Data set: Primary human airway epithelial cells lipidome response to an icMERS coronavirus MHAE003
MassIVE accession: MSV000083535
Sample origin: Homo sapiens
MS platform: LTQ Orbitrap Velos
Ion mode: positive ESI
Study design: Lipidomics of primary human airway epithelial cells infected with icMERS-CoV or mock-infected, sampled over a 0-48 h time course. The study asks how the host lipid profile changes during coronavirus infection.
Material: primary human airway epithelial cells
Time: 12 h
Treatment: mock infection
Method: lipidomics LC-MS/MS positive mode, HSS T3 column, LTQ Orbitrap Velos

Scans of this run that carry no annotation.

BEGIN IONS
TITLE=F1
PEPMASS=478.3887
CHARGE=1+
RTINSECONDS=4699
251.177 4
334.408 5
338.330 4
365.437 5
393.364 13
415.326 7
417.308 11
418.352 11
419.476 25
420.454 15
434.466 13
435.413 7
436.403 5
442.012 11
442.792 16
443.537 13
459.753 27
460.711 100
END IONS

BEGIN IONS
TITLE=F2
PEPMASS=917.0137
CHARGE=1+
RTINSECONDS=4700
282.316 1
296.331 3
300.326 12
328.357 1
338.378 3
352.393 6
356.388 24
829.565 1
899.002 5
917.014 100
END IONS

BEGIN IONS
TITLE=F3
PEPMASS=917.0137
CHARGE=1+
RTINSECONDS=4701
829.902 8
832.161 6
858.824 5
882.083 5
899.288 100
900.294 42
901.014 5
END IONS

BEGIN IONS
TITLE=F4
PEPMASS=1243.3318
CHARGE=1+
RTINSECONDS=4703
94.129 6
123.959 5
185.067 5
244.301 5
296.330 6
327.903 5
352.398 6
492.387 5
548.756 5
556.175 5
580.638 74
608.668 96
631.001 6
636.700 100
664.731 86
761.490 6
852.462 7
1243.350 6
END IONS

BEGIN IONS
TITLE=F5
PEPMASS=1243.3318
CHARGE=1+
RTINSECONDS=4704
552.970 3
580.893 74
581.914 2
608.894 96
609.862 4
636.952 100
637.556 12
638.900 4
665.000 86
693.064 6
711.986 2
765.385 2
1090.359 2
1159.344 7
1184.642 3
1188.711 5
1209.758 3
1226.540 16
END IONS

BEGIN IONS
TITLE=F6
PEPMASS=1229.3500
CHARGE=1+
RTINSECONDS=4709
606.939 11
666.940 10
667.842 20
694.734 12
868.214 14
1058.906 10
1061.634 11
1087.509 21
1145.011 11
1169.699 16
1171.476 44
1172.718 12
1174.582 15
1187.275 13
1192.338 21
1193.538 23
1194.803 14
1211.664 100
END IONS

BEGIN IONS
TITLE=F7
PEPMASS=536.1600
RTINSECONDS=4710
149.045 35
167.055 14
221.084 9
223.064 8
239.095 5
281.051 52
299.062 100
320.919 8
341.018 7
344.976 10
359.028 14
415.036 54
417.857 23
434.860 5
451.862 7
476.759 5
476.870 58
503.106 11
END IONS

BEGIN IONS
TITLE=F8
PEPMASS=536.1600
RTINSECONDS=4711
281.178 19
476.208 2
477.129 3
478.332 2
503.296 30
517.625 6
519.226 100
520.032 5
END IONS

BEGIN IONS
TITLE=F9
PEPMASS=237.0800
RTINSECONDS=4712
116.968 36
134.979 4
195.036 100
237.083 13
END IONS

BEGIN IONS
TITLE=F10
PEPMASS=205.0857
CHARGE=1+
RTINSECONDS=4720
109.140 11
113.098 12
131.115 4
144.186 4
145.095 4
149.081 100
163.128 41
164.168 28
164.917 5
177.226 10
187.227 69
END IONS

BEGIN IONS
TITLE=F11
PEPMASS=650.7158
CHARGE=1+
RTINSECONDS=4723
590.614 9
614.935 4
632.966 100
633.929 21
END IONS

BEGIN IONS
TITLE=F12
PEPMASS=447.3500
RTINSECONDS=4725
141.162 43
149.134 4
289.196 63
290.168 4
343.159 4
387.412 4
428.496 2
429.487 25
430.447 9
431.287 100
431.920 4
END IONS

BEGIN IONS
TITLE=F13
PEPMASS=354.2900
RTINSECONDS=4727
103.114 100
175.153 79
175.805 5
267.123 4
296.300 4
335.827 3
337.343 42
END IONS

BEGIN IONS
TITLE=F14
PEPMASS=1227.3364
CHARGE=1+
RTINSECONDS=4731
594.248 11
606.873 18
613.843 14
638.948 16
666.939 30
668.048 11
884.160 13
984.168 14
1081.137 17
1108.515 11
1133.407 12
1142.783 42
1166.197 11
1168.269 15
1183.501 17
1205.521 12
1209.653 100
1210.666 29
END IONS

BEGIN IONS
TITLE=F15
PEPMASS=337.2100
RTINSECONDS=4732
135.095 13
179.221 43
185.096 13
193.198 21
201.245 11
206.102 15
219.256 19
220.854 27
241.230 10
252.905 10
264.114 12
275.973 16
278.259 22
279.334 100
291.337 20
295.353 38
295.955 15
303.307 9
END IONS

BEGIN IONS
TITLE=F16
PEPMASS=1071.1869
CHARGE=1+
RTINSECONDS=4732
149.943 5
184.072 10
332.143 5
464.040 5
503.243 5
503.293 4
659.580 5
669.834 6
799.022 5
814.075 5
817.310 5
838.000 6
877.897 5
929.023 5
963.600 5
1071.175 100
END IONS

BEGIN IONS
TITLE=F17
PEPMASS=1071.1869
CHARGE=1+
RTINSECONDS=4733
670.502 12
732.666 9
742.318 14
916.211 11
930.637 10
938.406 10
986.099 23
986.867 12
997.166 13
1011.904 18
1012.956 22
1014.163 31
1026.524 22
1032.073 16
1034.648 19
1041.579 14
1053.187 100
1054.290 99
END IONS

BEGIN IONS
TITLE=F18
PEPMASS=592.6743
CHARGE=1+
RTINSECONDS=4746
532.618 23
574.684 100
575.595 88
END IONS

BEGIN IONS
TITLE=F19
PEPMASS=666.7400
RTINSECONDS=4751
339.381 2
352.394 28
353.397 35
354.401 5
356.389 3
357.392 4
647.727 24
648.731 8
666.741 100
END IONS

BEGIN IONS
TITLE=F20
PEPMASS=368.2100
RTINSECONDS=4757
132.143 100
308.308 7
309.319 5
323.346 3
333.405 2
350.425 19
END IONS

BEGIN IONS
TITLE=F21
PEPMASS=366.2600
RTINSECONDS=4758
172.217 17
184.135 11
204.237 21
249.153 15
266.168 19
273.280 13
281.276 24
284.891 33
295.306 18
306.363 100
307.193 25
308.295 79
309.255 43
320.339 23
321.362 25
330.934 49
331.874 11
END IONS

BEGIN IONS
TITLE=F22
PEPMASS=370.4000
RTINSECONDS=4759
161.172 16
242.283 21
264.233 17
269.307 20
283.732 36
285.228 30
295.324 47
311.224 35
312.276 65
313.153 26
325.294 29
327.338 24
329.188 100
332.368 26
334.810 24
342.422 16
350.833 19
362.212 25
END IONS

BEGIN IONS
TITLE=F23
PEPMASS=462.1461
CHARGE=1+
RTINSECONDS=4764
377.210 3
402.385 4
403.347 2
404.380 2
445.290 100
446.241 3
END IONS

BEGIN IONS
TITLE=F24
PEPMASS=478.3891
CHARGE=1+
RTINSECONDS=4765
333.342 7
349.352 7
371.196 16
390.850 11
393.134 30
394.310 8
404.743 12
415.384 15
418.407 17
419.242 33
420.398 16
421.445 19
423.498 8
437.393 10
442.114 10
443.323 20
460.544 100
461.422 85
END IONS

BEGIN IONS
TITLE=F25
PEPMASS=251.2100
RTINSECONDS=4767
138.185 4
139.174 11
153.197 12
154.124 100
154.968 5
175.166 5
179.225 20
180.197 8
191.195 13
193.220 12
194.223 30
195.195 2
205.209 5
223.108 3
233.271 39
234.275 23
END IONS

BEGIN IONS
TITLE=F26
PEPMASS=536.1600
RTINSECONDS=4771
149.045 38
167.055 13
221.084 10
223.063 10
239.095 7
281.051 53
299.062 100
320.919 8
341.017 6
344.976 11
358.846 5
359.028 15
415.036 52
417.857 23
451.862 9
476.757 5
476.870 58
503.107 12
END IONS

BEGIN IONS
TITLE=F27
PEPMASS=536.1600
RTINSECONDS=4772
281.134 22
476.088 5
477.159 4
503.220 36
517.712 7
519.252 100
520.209 2
END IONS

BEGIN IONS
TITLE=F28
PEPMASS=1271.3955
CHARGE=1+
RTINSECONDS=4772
109.101 3
154.171 3
296.331 12
352.393 31
412.272 3
419.762 3
486.576 3
590.664 5
608.669 100
636.698 14
646.716 6
664.732 94
845.518 3
939.242 3
1079.172 4
1262.598 5
1263.287 7
1268.610 8
END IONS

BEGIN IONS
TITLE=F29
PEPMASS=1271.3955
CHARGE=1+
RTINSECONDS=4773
608.868 73
636.988 12
664.991 100
666.005 3
1254.768 6
END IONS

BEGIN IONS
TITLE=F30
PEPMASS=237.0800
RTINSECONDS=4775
116.968 37
134.979 4
195.036 100
237.083 12
END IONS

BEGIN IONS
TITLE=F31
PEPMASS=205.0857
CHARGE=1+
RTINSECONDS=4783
145.083 20
147.109 72
148.184 27
149.923 83
162.190 15
164.150 100
187.199 75
188.150 89
192.191 11
END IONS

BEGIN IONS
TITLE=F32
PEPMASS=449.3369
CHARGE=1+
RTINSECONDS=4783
103.888 42
109.101 100
111.118 52
123.117 75
125.022 50
137.134 50
179.026 81
213.266 52
264.746 49
END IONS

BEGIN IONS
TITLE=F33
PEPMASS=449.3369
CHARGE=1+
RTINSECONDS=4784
281.344 5
285.241 6
309.356 5
333.377 5
347.203 4
349.366 3
350.387 7
362.431 3
364.278 6
368.320 4
375.426 4
386.656 3
390.478 5
391.350 22
419.046 5
431.460 100
432.364 17
433.278 35
END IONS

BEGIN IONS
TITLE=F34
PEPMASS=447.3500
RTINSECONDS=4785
85.096 7
99.121 9
141.137 36
149.055 3
235.282 6
289.139 54
307.198 21
343.146 4
362.035 4
387.319 3
389.441 4
403.297 5
428.794 3
431.165 100
END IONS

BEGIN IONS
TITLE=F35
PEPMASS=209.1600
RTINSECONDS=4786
110.110 3
124.101 2
149.120 55
166.978 33
191.128 100
192.023 8
END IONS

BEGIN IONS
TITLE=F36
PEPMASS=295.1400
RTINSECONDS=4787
155.078 2
175.004 5
182.229 8
183.110 6
183.776 5
207.217 7
225.288 5
234.263 6
235.297 16
237.297 22
238.301 100
239.067 9
241.299 2
249.263 5
253.285 6
276.010 3
277.315 86
END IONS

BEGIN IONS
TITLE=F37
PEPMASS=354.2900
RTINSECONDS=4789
103.133 100
118.158 25
175.143 72
175.974 2
267.231 3
337.383 44
END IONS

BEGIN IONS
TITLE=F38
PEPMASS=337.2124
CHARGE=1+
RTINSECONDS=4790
165.132 3
177.192 3
183.931 4
189.229 4
205.260 5
225.222 6
233.226 2
235.196 5
255.165 2
267.316 3
277.265 30
278.124 3
281.257 5
295.234 13
305.312 3
319.370 100
320.307 36
327.922 3
END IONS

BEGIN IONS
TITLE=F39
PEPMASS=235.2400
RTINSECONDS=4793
96.886 3
98.110 11
117.061 2
133.156 6
136.179 17
138.134 100
147.179 4
149.146 4
152.197 6
153.183 40
176.051 8
177.086 5
179.137 10
180.148 3
193.104 76
193.922 4
207.213 7
217.260 95
END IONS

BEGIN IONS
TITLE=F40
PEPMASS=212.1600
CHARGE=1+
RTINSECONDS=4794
57.955 14
83.100 3
104.985 2
127.133 12
128.152 27
130.165 5
138.173 19
152.159 100
156.093 9
169.186 8
171.139 3
177.166 2
END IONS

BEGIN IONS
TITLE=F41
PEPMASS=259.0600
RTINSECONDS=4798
162.209 100
170.948 10
174.154 4
175.212 6
181.170 3
185.212 67
198.163 25
200.239 25
202.255 38
203.168 25
206.175 3
214.167 6
216.228 4
217.113 20
223.274 14
229.249 45
241.287 59
242.241 27
END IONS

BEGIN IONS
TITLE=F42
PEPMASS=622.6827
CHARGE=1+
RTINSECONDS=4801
537.479 8
563.540 7
564.513 6
576.891 5
604.764 100
605.622 39
END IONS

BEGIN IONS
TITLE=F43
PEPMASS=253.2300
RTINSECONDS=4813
98.080 3
138.148 39
139.182 14
156.190 4
180.214 48
181.209 100
181.933 6
193.146 6
194.067 2
195.251 10
197.093 3
210.929 13
217.256 4
235.283 83
236.268 38
237.162 2
END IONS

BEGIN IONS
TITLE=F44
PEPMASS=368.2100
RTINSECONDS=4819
132.148 100
132.946 4
308.298 9
309.343 4
310.299 6
322.387 3
326.270 3
351.382 4
END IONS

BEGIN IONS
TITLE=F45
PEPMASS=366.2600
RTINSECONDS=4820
95.086 30
97.101 44
109.101 59
154.120 100
155.013 31
166.990 28
268.302 75
281.122 38
284.293 54
291.328 28
320.294 64
330.196 31
338.350 29
348.217 77
END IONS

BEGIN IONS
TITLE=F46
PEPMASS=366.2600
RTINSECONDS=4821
146.176 5
236.226 5
240.224 10
252.308 5
277.269 5
278.305 7
281.209 9
292.323 7
306.238 33
307.298 16
309.209 10
320.396 7
321.333 8
324.402 18
334.665 6
337.095 5
348.367 100
349.333 52
END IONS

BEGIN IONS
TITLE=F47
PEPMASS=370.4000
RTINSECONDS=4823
161.201 10
175.191 7
227.258 12
257.260 8
263.132 7
268.103 10
281.318 14
282.269 27
285.185 43
295.024 8
310.374 66
311.342 27
312.282 48
313.362 16
326.825 23
329.182 44
353.326 100
354.025 17
END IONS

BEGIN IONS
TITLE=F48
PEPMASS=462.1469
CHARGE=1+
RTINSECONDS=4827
377.378 2
404.392 2
445.301 100
END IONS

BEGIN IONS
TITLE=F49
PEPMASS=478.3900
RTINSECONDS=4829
95.086 2
102.128 9
103.131 3
109.101 5
123.116 5
167.993 5
260.145 2
263.901 5
304.905 17
322.915 30
360.839 27
399.335 3
418.854 8
419.853 100
433.339 2
437.859 4
444.823 3
463.948 2
END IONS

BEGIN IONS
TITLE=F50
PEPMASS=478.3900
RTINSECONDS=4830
338.652 6
375.458 8
376.658 6
377.433 6
393.360 33
394.233 14
406.726 7
415.288 10
418.460 37
419.340 16
419.961 6
421.451 26
432.960 8
434.398 10
436.262 10
450.553 10
461.534 100
469.767 14
END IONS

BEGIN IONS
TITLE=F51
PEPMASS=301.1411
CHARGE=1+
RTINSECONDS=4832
113.154 7
153.177 6
182.926 7
190.218 6
199.217 12
216.188 5
242.268 19
244.231 28
245.222 12
257.242 24
259.292 11
283.274 100
285.007 5
END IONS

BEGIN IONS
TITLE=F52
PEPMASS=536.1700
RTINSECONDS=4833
149.045 38
167.056 14
221.084 9
223.063 9
239.095 5
281.051 54
299.062 100
320.919 7
341.018 6
344.976 12
359.029 14
415.037 53
417.857 21
434.861 5
451.863 7
476.757 5
476.870 52
503.108 12
END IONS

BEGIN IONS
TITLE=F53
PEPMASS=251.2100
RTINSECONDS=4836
120.050 7
133.145 14
140.931 8
150.198 5
175.225 33
190.151 6
191.195 100
209.234 42
215.223 26
224.106 6
END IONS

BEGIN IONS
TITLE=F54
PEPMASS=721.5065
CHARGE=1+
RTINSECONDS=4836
109.102 2
146.981 3
164.844 2
184.073 100
185.077 7
282.274 2
469.198 3
595.337 3
END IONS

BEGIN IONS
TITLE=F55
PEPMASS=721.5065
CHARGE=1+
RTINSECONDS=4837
184.121 58
533.573 13
575.388 12
580.813 17
595.369 13
596.398 12
597.714 38
636.396 24
649.311 12
660.780 15
661.704 23
663.640 38
677.670 17
678.586 10
686.313 19
702.915 61
703.838 100
704.901 36
END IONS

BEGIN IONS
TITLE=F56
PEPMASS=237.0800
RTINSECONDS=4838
116.968 35
134.979 4
195.036 100
237.083 12
END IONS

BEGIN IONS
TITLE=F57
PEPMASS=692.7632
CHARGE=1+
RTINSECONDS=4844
551.621 7
632.467 13
662.933 5
674.918 86
675.891 100
END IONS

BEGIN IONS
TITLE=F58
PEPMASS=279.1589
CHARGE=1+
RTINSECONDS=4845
149.068 12
203.899 2
205.134 100
207.160 3
261.317 3
END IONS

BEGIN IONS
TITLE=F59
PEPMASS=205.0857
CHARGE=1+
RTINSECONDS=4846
137.085 5
147.137 22
149.095 100
149.824 4
163.190 39
164.035 24
END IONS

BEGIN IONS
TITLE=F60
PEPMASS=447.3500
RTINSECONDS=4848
141.133 45
149.007 4
289.189 66
290.198 2
307.346 21
343.151 3
361.905 3
363.344 3
387.265 5
389.326 3
429.465 23
431.169 100
END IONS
